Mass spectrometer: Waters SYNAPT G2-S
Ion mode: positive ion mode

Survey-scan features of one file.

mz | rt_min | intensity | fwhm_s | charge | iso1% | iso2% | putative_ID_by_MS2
413.2644 | 7.42 | 7.0e3 | 38 | 1 | 28 | - |
335.0947 | 7.42 | 6.1e3 | 12 | - | - | - |
570.2144 | 7.42 | 6.1e3 | 30 | - | - | - |
251.1792 | 7.42 | 3.2e3 | 17 | - | - | - |
445.2909 | 7.42 | 2.9e3 | 26 | - | - | - |
279.1094 | 7.42 | 2.8e3 | 25 | - | - | - |
427.2814 | 7.42 | 2.5e3 | 38 | - | - | - |
259.0951 | 7.42 | 2.0e3 | 17 | - | - | - |
462.2647 | 7.50 | 2.3e5 | 30 | 1 | 27 | 17 |
473.3236 | 7.50 | 1.0e5 | 17 | 1 | 30 | - | C29H45O5+
455.3134 | 7.50 | 9.2e4 | 14 | 1 | 28 | - |
480.2750 | 7.50 | 9.1e4 | 30 | 1 | 28 | 10 |
538.2775 | 7.50 | 6.8e4 | 30 | 1 | 27 | 11 |
218.1536 | 7.50 | 6.2e4 | 17 | - | - | - |
437.3026 | 7.50 | 4.9e4 | 14 | - | - | - |
411.3238 | 7.50 | 3.2e4 | 22 | - | - | - |
498.2852 | 7.50 | 3.1e4 | 30 | 1 | 31 | 12 |
495.3049 | 7.50 | 2.7e4 | 14 | 1 | 28 | - |
560.2592 | 7.50 | 2.5e4 | 30 | 1 | 28 | 11 |
554.2433 | 7.50 | 2.5e4 | 34 | 1 | 32 | - |
572.2148 | 7.50 | 1.6e4 | 30 | 1 | 31 | 44 |
407.2917 | 7.50 | 7.8e3 | 26 | - | - | - |
280.1092 | 7.50 | 7.4e3 | 30 | 2 | 35 | - |
319.2406 | 7.50 | 7.2e3 | 30 | - | - | - |
199.1479 | 7.50 | 7.0e3 | 17 | - | - | - |
245.1530 | 7.50 | 6.7e3 | 17 | - | - | - |
187.1480 | 7.50 | 6.2e3 | 17 | - | - | - |
250.6100 | 7.50 | 5.7e3 | 30 | 2 | 29 | - |
516.2954 | 7.50 | 5.7e3 | 30 | - | - | - |
185.1321 | 7.50 | 5.7e3 | 17 | - | - | - |
421.3076 | 7.50 | 5.4e3 | 34 | - | - | - |
145.1016 | 7.50 | 5.4e3 | 17 | - | - | - |
173.1321 | 7.50 | 5.0e3 | 17 | - | - | - |
425.3030 | 7.50 | 4.8e3 | 17 | - | - | - |
259.5959 | 7.50 | 4.7e3 | 33 | 2 | 35 | - |
201.1638 | 7.50 | 4.7e3 | 17 | - | - | - |
209.1321 | 7.50 | 4.5e3 | 30 | - | - | - |
157.1006 | 7.50 | 4.3e3 | 17 | - | - | - |
502.2571 | 7.50 | 4.2e3 | 34 | - | - | - |
119.0855 | 7.50 | 4.1e3 | 17 | - | - | - |
175.1480 | 7.50 | 4.1e3 | 17 | - | - | - |
128.0620 | 7.50 | 4.1e3 | 38 | - | - | - |
171.1163 | 7.50 | 3.8e3 | 17 | - | - | - |
484.2471 | 7.50 | 3.5e3 | 30 | - | - | - |
281.1081 | 7.50 | 3.4e3 | 29 | 2 | 37 | - |
213.1631 | 7.50 | 3.4e3 | 17 | - | - | - |
191.1425 | 7.50 | 3.1e3 | 42 | - | - | - |
141.0698 | 7.50 | 3.0e3 | 38 | - | - | - |
247.1690 | 7.50 | 2.7e3 | 42 | - | - | - |
413.3365 | 7.50 | 2.7e3 | 17 | - | - | - |
165.0697 | 7.50 | 2.7e3 | 30 | - | - | - |
161.1322 | 7.50 | 2.6e3 | 43 | - | - | - |
576.2322 | 7.50 | 2.6e3 | 30 | 1 | 47 | - |
263.1622 | 7.50 | 2.5e3 | 55 | - | - | - |
143.0853 | 7.50 | 2.5e3 | 55 | - | - | - |
155.0851 | 7.50 | 2.4e3 | 30 | - | - | - |
147.1167 | 7.50 | 2.4e3 | 38 | - | - | - |
142.0773 | 7.50 | 2.2e3 | 30 | - | - | - |
249.1454 | 7.50 | 2.2e3 | 38 | - | - | - |
189.1633 | 7.50 | 2.2e3 | 38 | - | - | - |
273.1843 | 7.50 | 2.2e3 | 30 | - | - | - |
131.0856 | 7.50 | 2.1e3 | 43 | - | - | - |
115.0542 | 7.50 | 2.1e3 | 38 | - | - | - |
395.2540 | 7.50 | 2.0e3 | 30 | - | - | - |
221.1532 | 7.50 | 2.0e3 | 42 | - | - | - |
471.3425 | 7.50 | 1.9e3 | 34 | - | - | - |
253.1943 | 7.50 | 1.9e3 | 66 | - | - | - |
153.0689 | 7.50 | 1.9e3 | 30 | - | - | - |
427.3187 | 7.56 | 6.0e3 | 17 | - | - | - |
409.3077 | 7.56 | 5.0e3 | 26 | 1 | 33 | - |
509.2842 | 7.56 | 3.1e3 | 29 | - | - | - |
233.1529 | 7.56 | 2.2e3 | 29 | - | - | - |
459.3426 | 7.56 | 2.0e3 | 54 | - | - | - |
279.1559 | 7.64 | 1.9e4 | 38 | - | - | - |
485.3231 | 7.64 | 1.7e4 | 21 | - | - | - |
503.3330 | 7.64 | 1.2e4 | 16 | - | - | - |
405.1864 | 7.64 | 4.7e3 | 16 | - | - | - |
413.3034 | 7.64 | 4.5e3 | 21 | 1 | 26 | - |
271.1878 | 7.64 | 4.0e3 | 12 | - | - | - |
468.3162 | 7.64 | 3.1e3 | 17 | - | - | - |
379.2440 | 7.64 | 2.1e3 | 26 | - | - | - |
431.3142 | 7.64 | 2.0e3 | 54 | - | - | - |
173.0796 | 7.70 | 5.8e3 | 17 | - | - | - |
415.3183 | 7.70 | 1.9e3 | 45 | - | - | - |
501.3175 | 7.76 | 5.3e3 | 21 | - | - | - |
303.1550 | 7.76 | 3.0e3 | 29 | - | - | - |
579.2662 | 7.76 | 2.6e3 | 50 | - | - | - |
463.3024 | 7.85 | 4.2e3 | 26 | - | - | - |
133.0636 | 7.85 | 3.0e3 | 116 | - | - | - |
335.2187 | 7.85 | 2.4e3 | 29 | - | - | - |
445.2922 | 7.91 | 3.5e4 | 12 | - | - | - |
483.3073 | 7.91 | 1.1e4 | 17 | - | - | - |
437.3027 | 7.91 | 1.1e4 | 17 | - | - | - |
447.3053 | 7.91 | 5.9e3 | 22 | - | - | - |
411.2860 | 7.91 | 5.7e3 | 33 | - | - | - |
429.2973 | 7.91 | 4.2e3 | 22 | - | - | - |
655.3407 | 7.91 | 3.4e3 | 22 | 1 | 51 | - |
469.2911 | 7.91 | 3.2e3 | 29 | - | - | - |
389.1909 | 7.91 | 3.0e3 | 26 | - | - | - |
473.3231 | 7.99 | 9.9e3 | 17 | - | - | - |
141.9832 | 7.99 | 6.4e3 | 101 | 1 | 12 | 17 |
303.1929 | 7.99 | 3.5e3 | 21 | - | - | - |
509.2845 | 7.99 | 2.9e3 | 21 | - | - | - |
546.2790 | 8.05 | 3.4e3 | 110 | - | - | - |
359.2179 | 8.05 | 2.6e3 | 21 | - | - | - |
536.3313 | 8.05 | 2.2e3 | 26 | - | - | - |
437.1908 | 8.13 | 3.9e4 | 21 | - | - | - |
453.1645 | 8.13 | 2.2e4 | 12 | - | - | - |
279.1229 | 8.13 | 1.2e4 | 21 | 1 | 23 | - |
492.3060 | 8.13 | 6.7e3 | 16 | - | - | - |
115.9640 | 8.13 | 6.3e3 | 135 | - | - | - |
165.0479 | 8.13 | 5.9e3 | 42 | - | - | - |
117.9595 | 8.13 | 2.7e3 | 156 | - | - | - |
665.2643 | 8.13 | 2.4e3 | 80 | - | - | - |
592.2595 | 8.13 | 2.3e3 | 38 | 1 | 38 | - |
126.9598 | 8.13 | 2.1e3 | 124 | - | - | - |
215.8889 | 8.13 | 2.0e3 | 89 | - | - | - |
359.2563 | 8.19 | 4.7e4 | 12 | - | - | - | C23H35O3+
100.9568 | 8.19 | 8.8e3 | 148 | - | - | - |
285.2030 | 8.19 | 3.4e3 | 21 | - | - | - |
337.2340 | 8.19 | 3.0e3 | 21 | - | - | - |
139.9878 | 8.25 | 1.4e4 | 148 | 1 | 11 | - |
361.2334 | 8.25 | 1.1e4 | 16 | - | - | - |
570.2789 | 8.25 | 9.1e3 | 50 | 1 | 35 | 14 |
124.9644 | 8.25 | 5.4e3 | 124 | - | - | - |
441.3328 | 8.25 | 5.0e3 | 16 | - | - | - |
565.3066 | 8.25 | 5.0e3 | 16 | - | - | - |
423.3231 | 8.25 | 3.4e3 | 17 | - | - | - |
643.2814 | 8.33 | 1.7e4 | 77 | 1 | 38 | 21 |
519.3232 | 8.33 | 9.3e3 | 17 | - | - | - |
311.2568 | 8.33 | 6.0e3 | 26 | - | - | - |
540.3026 | 8.33 | 4.7e3 | 12 | - | - | - |
373.1966 | 8.33 | 4.0e3 | 17 | - | - | - |
830.5574 | 8.33 | 3.8e3 | 47 | - | - | - |
279.0941 | 8.33 | 3.4e3 | 17 | - | - | - |
623.3127 | 8.33 | 2.0e3 | 82 | - | - | - |
295.1001 | 8.39 | 3.5e5 | 17 | - | - | - |
343.2442 | 8.39 | 9.4e3 | 12 | - | - | - |
475.3211 | 8.39 | 8.6e3 | 12 | - | - | - |
568.3360 | 8.48 | 1.4e6 | 14 | - | - | - |
385.2721 | 8.48 | 9.0e5 | 17 | 1 | 24 | - |
359.2390 | 8.48 | 7.3e3 | 17 | - | - | - |
128.0621 | 8.48 | 3.1e3 | 22 | - | - | - |
115.0542 | 8.48 | 2.2e3 | 17 | - | - | - |
118.0651 | 8.48 | 2.0e3 | 12 | - | - | - |
544.3368 | 8.54 | 4.3e6 | 13 | - | - | - | LPC 20:4, C28H50NO7P [M+H]+
184.0731 | 8.54 | 1.0e6 | 18 | 1 | 4 | - |
542.3186 | 8.54 | 7.8e5 | 13 | 1 | 25 | - |
361.2723 | 8.54 | 4.6e5 | 18 | 1 | 22 | - |
566.3185 | 8.54 | 4.3e5 | 21 | 1 | 26 | - |
337.2724 | 8.54 | 7.4e4 | 13 | - | - | - |
547.2851 | 8.54 | 5.7e4 | 25 | - | - | - |
124.9998 | 8.54 | 2.8e4 | 25 | - | - | - |
240.0989 | 8.54 | 1.7e4 | 18 | 1 | 10 | - |
269.2256 | 8.54 | 1.1e4 | 18 | - | - | - |
104.1070 | 8.54 | 9.0e3 | 18 | - | - | - |
203.1788 | 8.54 | 6.9e3 | 18 | - | - | - |
497.1566 | 8.54 | 3.9e3 | 21 | - | - | - |
485.2830 | 8.54 | 3.2e3 | 26 | - | - | - |
287.2355 | 8.54 | 2.8e3 | 21 | - | - | - |
131.0853 | 8.54 | 2.2e3 | 18 | - | - | - |
462.2659 | 8.63 | 4.6e3 | 30 | - | - | - |
577.3889 | 8.69 | 3.1e5 | 13 | 1 | 27 | - |
709.4667 | 8.69 | 1.7e5 | 13 | - | - | - |
753.4929 | 8.69 | 7.7e4 | 13 | - | - | - |
572.4333 | 8.69 | 7.7e4 | 13 | - | - | - |
637.3887 | 8.69 | 6.2e4 | 13 | 1 | 32 | 15 |
593.3626 | 8.69 | 5.0e4 | 13 | - | - | - |
792.5597 | 8.69 | 1.2e4 | 30 | - | - | - |
439.3176 | 8.69 | 3.4e3 | 16 | - | - | - |
621.2997 | 8.69 | 2.9e3 | 89 | 1 | 39 | - |
401.2858 | 8.75 | 7.9e5 | 13 | 1 | 19 | - |
445.3113 | 8.75 | 7.5e5 | 13 | 1 | 21 | 3 |
489.3373 | 8.75 | 6.2e5 | 16 | 1 | 24 | - |
357.2599 | 8.75 | 5.7e5 | 13 | 1 | 17 | - |
533.3630 | 8.75 | 4.6e5 | 16 | 1 | 26 | 5 |
313.2339 | 8.75 | 2.6e5 | 13 | 1 | 15 | - |
484.3819 | 8.75 | 1.0e5 | 16 | - | - | - |
528.4075 | 8.75 | 9.5e4 | 16 | - | - | - |
505.3103 | 8.75 | 8.5e4 | 16 | 1 | 23 | - |
508.3369 | 8.75 | 7.9e4 | 16 | - | - | - |
549.3366 | 8.75 | 6.9e4 | 16 | - | - | - |
423.3293 | 8.75 | 6.4e4 | 16 | - | - | - |
504.3049 | 8.75 | 6.0e4 | 25 | - | - | - |
467.3553 | 8.75 | 5.7e4 | 16 | - | - | - |
379.3038 | 8.75 | 5.6e4 | 13 | - | - | - |
461.2846 | 8.75 | 5.2e4 | 16 | - | - | - |
363.2879 | 8.75 | 5.0e4 | 16 | - | - | - |
440.3560 | 8.75 | 4.2e4 | 16 | - | - | - |
335.2778 | 8.75 | 4.1e4 | 13 | - | - | - |
511.3809 | 8.75 | 3.8e4 | 16 | - | - | - |
269.2081 | 8.75 | 3.6e4 | 16 | - | - | - |
417.2589 | 8.75 | 2.5e4 | 16 | - | - | - |
329.2073 | 8.75 | 1.2e4 | 16 | - | - | - |
133.0858 | 8.75 | 1.2e4 | 16 | - | - | - |
177.1120 | 8.75 | 8.9e3 | 21 | - | - | - |
708.4043 | 8.75 | 5.3e3 | 26 | 1 | 44 | - |
371.2379 | 8.75 | 4.4e3 | 26 | - | - | - |
603.2886 | 8.75 | 3.6e3 | 90 | - | - | - |
780.4241 | 8.83 | 4.0e3 | 18 | - | - | - |
496.3372 | 8.90 | 8.0e5 | 13 | 1 | 26 | 4 | LPC 16:0, C24H50NO7P [M+H]+
518.3189 | 8.90 | 1.2e5 | 13 | 1 | 26 | - | C24H50NNaO7P+
365.1344 | 8.90 | 6.8e4 | 14 | - | - | - |
313.2725 | 8.90 | 5.5e4 | 18 | - | - | - |
478.3267 | 8.90 | 2.7e4 | 23 | 1 | 27 | - |
534.2921 | 8.90 | 1.9e4 | 13 | - | - | - |
441.2550 | 8.90 | 4.2e3 | 18 | - | - | - |
530.3208 | 8.98 | 7.6e4 | 21 | - | - | - |
459.3269 | 8.98 | 3.1e4 | 14 | - | - | - |
415.3011 | 8.98 | 3.0e4 | 14 | - | - | - |
459.2461 | 8.98 | 1.6e4 | 18 | - | - | - |
444.3026 | 8.98 | 5.9e3 | 30 | - | - | - |
692.4097 | 8.98 | 4.6e3 | 38 | - | - | - |
522.3526 | 9.04 | 2.3e6 | 18 | 1 | 27 | 4 | LPC 18:1, C26H52NO7P [M+H]+
480.3059 | 9.04 | 6.0e5 | 13 | - | - | - | LPE 18:1, C23H46NO7P [M+H]+
544.3341 | 9.04 | 3.2e5 | 18 | 1 | 25 | - |
339.2880 | 9.04 | 7.6e4 | 18 | - | - | - |
636.3827 | 9.04 | 7.0e4 | 18 | - | - | - |
504.3416 | 9.04 | 4.8e4 | 18 | - | - | - |
485.2614 | 9.04 | 4.3e4 | 18 | - | - | - |
301.2151 | 9.04 | 2.1e4 | 30 | - | - | - |
594.3360 | 9.04 | 1.4e4 | 21 | - | - | - |
608.3552 | 9.04 | 3.0e3 | 18 | - | - | - |
618.3712 | 9.13 | 9.7e3 | 18 | - | - | - |
652.3791 | 9.13 | 5.8e3 | 26 | - | - | - |
745.4157 | 9.13 | 5.3e3 | 30 | 1 | 37 | - |
133.0857 | 9.13 | 5.2e3 | 25 | - | - | - |
783.5216 | 9.13 | 3.7e3 | 39 | - | - | - |
678.3926 | 9.13 | 2.4e3 | 21 | - | - | - |
580.3572 | 9.19 | 1.8e5 | 13 | 1 | 29 | - |
602.3390 | 9.19 | 4.9e4 | 13 | - | - | - |
676.4137 | 9.19 | 4.5e4 | 21 | - | - | - |
738.5006 | 9.19 | 3.8e4 | 18 | - | - | - |
445.2858 | 9.19 | 2.9e4 | 30 | 1 | 31 | - |
397.2929 | 9.19 | 2.0e4 | 21 | - | - | - |
662.3993 | 9.19 | 1.1e4 | 13 | - | - | - |
620.3512 | 9.19 | 9.6e3 | 18 | - | - | - |
634.3660 | 9.19 | 8.2e3 | 21 | - | - | - |
740.5160 | 9.19 | 4.5e3 | 64 | - | - | - |
684.3764 | 9.19 | 3.4e3 | 34 | - | - | - |
510.3520 | 9.25 | 7.5e5 | 13 | - | - | - |
594.3726 | 9.25 | 1.3e5 | 13 | - | - | - |
561.3936 | 9.25 | 7.6e4 | 13 | - | - | - |
771.4822 | 9.25 | 5.9e4 | 16 | 1 | 39 | - |
616.3545 | 9.25 | 3.9e4 | 16 | - | - | - |
606.3730 | 9.25 | 3.3e4 | 16 | 1 | 40 | - |
766.5266 | 9.25 | 3.0e4 | 25 | 1 | 39 | - |
639.4035 | 9.25 | 2.6e4 | 16 | - | - | - |
530.3534 | 9.25 | 1.1e4 | 13 | - | - | - |
608.3835 | 9.25 | 1.0e4 | 30 | - | - | - |
718.4249 | 9.25 | 8.9e3 | 30 | - | - | - |
794.5599 | 9.25 | 8.3e3 | 21 | 1 | 47 | - |
283.2235 | 9.25 | 4.5e3 | 21 | - | - | - |
566.3379 | 9.25 | 3.9e3 | 21 | - | - | - |
704.4085 | 9.25 | 3.0e3 | 39 | - | - | - |
463.3010 | 9.34 | 2.0e5 | 21 | - | - | - |
507.3267 | 9.34 | 1.8e5 | 18 | - | - | - |
627.5308 | 9.34 | 6.9e3 | 73 | 1 | 43 | - |
660.3847 | 9.34 | 2.8e3 | 44 | - | - | - |
782.5650 | 9.40 | 9.4e5 | 51 | 1 | 45 | - |
808.5799 | 9.40 | 1.9e5 | 60 | 1 | 45 | - |
764.5178 | 9.40 | 7.0e4 | 46 | 1 | 46 | - | PE 38:6, C43H74NO8P [M+H]+
786.5955 | 9.40 | 5.2e4 | 51 | - | - | - | PC 36:2, C44H84NO8P [M+H]+
768.5490 | 9.40 | 3.7e4 | 68 | 1 | 46 | - |
790.5333 | 9.40 | 3.0e4 | 51 | 1 | 51 | - |
761.5835 | 9.40 | 2.2e4 | 51 | 1 | 30 | - |
569.3072 | 9.40 | 1.8e4 | 25 | - | - | - |
815.6945 | 9.40 | 1.4e4 | 55 | 1 | 52 | 13 |
651.4064 | 9.40 | 1.4e4 | 18 | 1 | 34 | - |
623.4996 | 9.40 | 1.2e4 | 51 | 1 | 43 | 18 |
756.5483 | 9.40 | 1.2e4 | 64 | 1 | 50 | - |
744.5491 | 9.40 | 1.1e4 | 65 | 1 | 44 | - |
813.6796 | 9.40 | 1.0e4 | 51 | 1 | 57 | - |
648.9291 | 9.40 | 1.0e4 | 18 | - | - | - |
629.3942 | 9.40 | 9.3e3 | 18 | 2 | 68 | - |
744.4398 | 9.40 | 7.8e3 | 26 | - | - | - |
626.9152 | 9.40 | 6.8e3 | 23 | - | - | - |
718.5323 | 9.40 | 5.9e3 | 55 | 1 | 44 | - |
693.4576 | 9.40 | 5.2e3 | 18 | - | - | - |
742.5325 | 9.40 | 4.1e3 | 65 | 1 | 38 | - |
649.5142 | 9.40 | 3.9e3 | 55 | 1 | 48 | - |
716.5178 | 9.40 | 3.9e3 | 46 | 1 | 54 | - |
788.6682 | 9.40 | 3.5e3 | 51 | - | - | - |
748.4343 | 9.40 | 2.5e3 | 43 | - | - | - |
687.4921 | 9.48 | 3.3e4 | 25 | 1 | 48 | 13 |
541.3421 | 9.48 | 3.2e4 | 18 | - | - | - |
563.3549 | 9.48 | 2.7e4 | 13 | - | - | - |
519.3289 | 9.48 | 2.7e4 | 18 | 2 | 55 | - |
297.2391 | 9.48 | 2.0e4 | 21 | - | - | - |
538.8639 | 9.48 | 2.0e4 | 18 | - | - | - |
646.4045 | 9.48 | 1.9e4 | 25 | - | - | - |
585.3677 | 9.48 | 1.9e4 | 18 | 2 | 59 | - |
497.3161 | 9.48 | 1.7e4 | 21 | 2 | 55 | - |
431.2775 | 9.48 | 1.4e4 | 25 | 2 | 45 | - |
571.3417 | 9.48 | 1.3e4 | 18 | - | - | - |
549.3297 | 9.48 | 1.3e4 | 18 | - | - | - |
582.8903 | 9.48 | 1.2e4 | 18 | - | - | - |
604.9029 | 9.48 | 9.0e3 | 18 | - | - | - |
527.3167 | 9.48 | 9.0e3 | 18 | - | - | - |
479.2463 | 9.48 | 8.9e3 | 18 | - | - | - |
517.3550 | 9.48 | 8.7e3 | 18 | - | - | - |
665.5103 | 9.48 | 7.9e3 | 26 | 1 | 48 | - |
409.2646 | 9.48 | 7.4e3 | 18 | - | - | - |
593.3557 | 9.48 | 7.2e3 | 30 | - | - | - |
607.8824 | 9.48 | 6.8e3 | 18 | - | - | - |
659.4037 | 9.48 | 5.6e3 | 26 | - | - | - |
801.6797 | 9.48 | 5.0e3 | 55 | 1 | 45 | - |
814.6248 | 9.48 | 4.1e3 | 46 | - | - | - |
813.6115 | 9.48 | 3.5e3 | 39 | - | - | - |
762.4944 | 9.48 | 2.4e3 | 35 | - | - | - |
577.5161 | 9.48 | 2.0e3 | 23 | - | - | - |
524.3687 | 9.55 | 6.3e6 | 18 | 1 | 35 | - | LPC 18:0, C26H54NO7P [M+H]+
546.3500 | 9.55 | 1.2e6 | 18 | 1 | 26 | 4 |
506.3579 | 9.55 | 1.5e5 | 18 | - | - | - |
184.0730 | 9.55 | 6.3e4 | 18 | - | - | - |
104.1071 | 9.55 | 4.6e4 | 26 | - | - | - |
839.5657 | 9.55 | 3.1e4 | 18 | 1 | 47 | - |
795.5391 | 9.55 | 2.5e4 | 21 | 1 | 46 | - |
564.3257 | 9.55 | 2.3e4 | 21 | - | - | - |
475.3030 | 9.55 | 2.2e4 | 21 | - | - | - |
636.4156 | 9.55 | 2.1e4 | 21 | - | - | - |
834.6017 | 9.55 | 1.9e4 | 25 | 1 | 46 | - |
453.2906 | 9.55 | 1.8e4 | 25 | 2 | 49 | - |
790.5842 | 9.55 | 1.3e4 | 18 | 1 | 40 | - |
811.5133 | 9.55 | 1.2e4 | 21 | 1 | 75 | 38 |
660.4182 | 9.55 | 6.0e3 | 35 | - | - | - |
461.2778 | 9.55 | 5.9e3 | 21 | - | - | - |
550.3835 | 9.63 | 2.3e5 | 16 | - | - | - | LPC 20:1, C28H56NO7P [M+H]+
482.3214 | 9.63 | 1.3e5 | 16 | 1 | 23 | - |
619.4351 | 9.63 | 9.8e4 | 16 | 1 | 31 | 7 |
663.4611 | 9.63 | 8.5e4 | 16 | 1 | 35 | - |
707.4869 | 9.63 | 6.0e4 | 16 | 1 | 36 | - |
614.4799 | 9.63 | 4.0e4 | 16 | 1 | 36 | - |
751.5133 | 9.63 | 4.0e4 | 18 | 1 | 45 | - |
658.5052 | 9.63 | 4.0e4 | 16 | - | - | - |
679.4347 | 9.63 | 3.4e4 | 16 | 1 | 37 | - |
464.3113 | 9.63 | 3.2e4 | 12 | 1 | 29 | - |
341.2650 | 9.63 | 3.1e4 | 16 | - | - | - |
635.4084 | 9.63 | 2.8e4 | 16 | - | - | - |
702.5322 | 9.63 | 2.8e4 | 16 | 1 | 43 | - |
787.5991 | 9.63 | 2.6e4 | 56 | 1 | 72 | 28 |
504.3032 | 9.63 | 2.5e4 | 12 | 1 | 47 | - |
341.3034 | 9.63 | 2.1e4 | 12 | - | - | - |
746.5574 | 9.63 | 2.0e4 | 21 | 1 | 34 | - |
723.4610 | 9.63 | 2.0e4 | 16 | 1 | 52 | - |
703.4652 | 9.63 | 1.9e4 | 25 | 1 | 60 | - |
664.4138 | 9.63 | 1.9e4 | 21 | - | - | - |
767.4869 | 9.63 | 1.6e4 | 21 | - | - | - |
429.3162 | 9.63 | 1.4e4 | 16 | - | - | - |
642.5100 | 9.63 | 1.2e4 | 21 | - | - | - |
686.5374 | 9.63 | 1.0e4 | 16 | 1 | 51 | - |
787.6641 | 9.63 | 7.6e3 | 65 | - | - | - |
730.5623 | 9.63 | 7.5e3 | 25 | - | - | - |
508.3372 | 9.63 | 7.3e3 | 16 | - | - | - |
734.5662 | 9.63 | 5.3e3 | 51 | 1 | 49 | - |
784.4718 | 9.63 | 4.8e3 | 17 | - | - | - |
774.5885 | 9.63 | 4.1e3 | 18 | - | - | - |
844.5292 | 9.63 | 3.8e3 | 38 | - | - | - |
171.1492 | 9.63 | 2.8e3 | 274 | - | - | - |
782.6110 | 9.63 | 2.7e3 | 42 | - | - | - |
399.3453 | 9.63 | 2.1e3 | 46 | - | - | - |
443.3319 | 9.69 | 1.5e5 | 17 | 1 | 22 | - |
672.4169 | 9.69 | 1.5e5 | 12 | - | - | - | C33H64NNaO9P+
820.5208 | 9.69 | 1.4e5 | 26 | 1 | 47 | - |
806.5589 | 9.69 | 1.4e5 | 56 | - | - | - |
830.5618 | 9.69 | 1.3e5 | 30 | 1 | 49 | 16 |
399.3063 | 9.69 | 1.2e5 | 17 | 1 | 22 | - |
487.3577 | 9.69 | 1.1e5 | 17 | 1 | 25 | - |
355.2804 | 9.69 | 7.8e4 | 17 | 1 | 20 | - |
531.3835 | 9.69 | 7.6e4 | 17 | 1 | 30 | - |
575.4091 | 9.69 | 7.4e4 | 21 | 1 | 30 | - |
650.4343 | 9.69 | 5.8e4 | 25 | - | - | - |
630.3700 | 9.69 | 3.9e4 | 12 | - | - | - |
810.5883 | 9.69 | 3.6e4 | 60 | - | - | - |
828.5457 | 9.69 | 3.1e4 | 26 | 1 | 51 | - |
846.5365 | 9.69 | 2.8e4 | 30 | 1 | 52 | - |
570.4542 | 9.69 | 2.8e4 | 21 | 1 | 34 | - |
745.4732 | 9.69 | 2.5e4 | 26 | 1 | 52 | 16 |
526.4278 | 9.69 | 2.1e4 | 17 | - | - | - |
591.3828 | 9.69 | 2.0e4 | 21 | 1 | 37 | 11 |
466.4071 | 9.69 | 1.9e4 | 17 | - | - | - |
422.3815 | 9.69 | 1.8e4 | 17 | - | - | - |
377.3243 | 9.69 | 1.6e4 | 17 | - | - | - |
482.4023 | 9.69 | 1.6e4 | 17 | - | - | - |
421.3496 | 9.69 | 1.6e4 | 21 | - | - | - |
503.3316 | 9.69 | 1.6e4 | 21 | - | - | - |
373.2100 | 9.69 | 1.4e4 | 12 | - | - | - |
554.4589 | 9.69 | 1.4e4 | 17 | - | - | - |
708.4147 | 9.69 | 1.4e4 | 21 | - | - | - |
459.3053 | 9.69 | 1.3e4 | 17 | - | - | - |
786.4996 | 9.69 | 1.2e4 | 51 | 1 | 48 | 30 |
415.2796 | 9.69 | 1.1e4 | 17 | - | - | - |
598.4849 | 9.69 | 1.1e4 | 21 | 1 | 41 | - |
778.5309 | 9.69 | 1.0e4 | 35 | 1 | 54 | - |
698.4335 | 9.69 | 9.6e3 | 21 | - | - | - |
686.3958 | 9.69 | 8.4e3 | 25 | 1 | 56 | - |
812.6083 | 9.69 | 8.0e3 | 47 | - | - | - |
170.0961 | 9.69 | 7.5e3 | 63 | 1 | 18 | - |
686.4335 | 9.69 | 6.7e3 | 16 | - | - | - |
371.2541 | 9.69 | 6.5e3 | 12 | - | - | - |
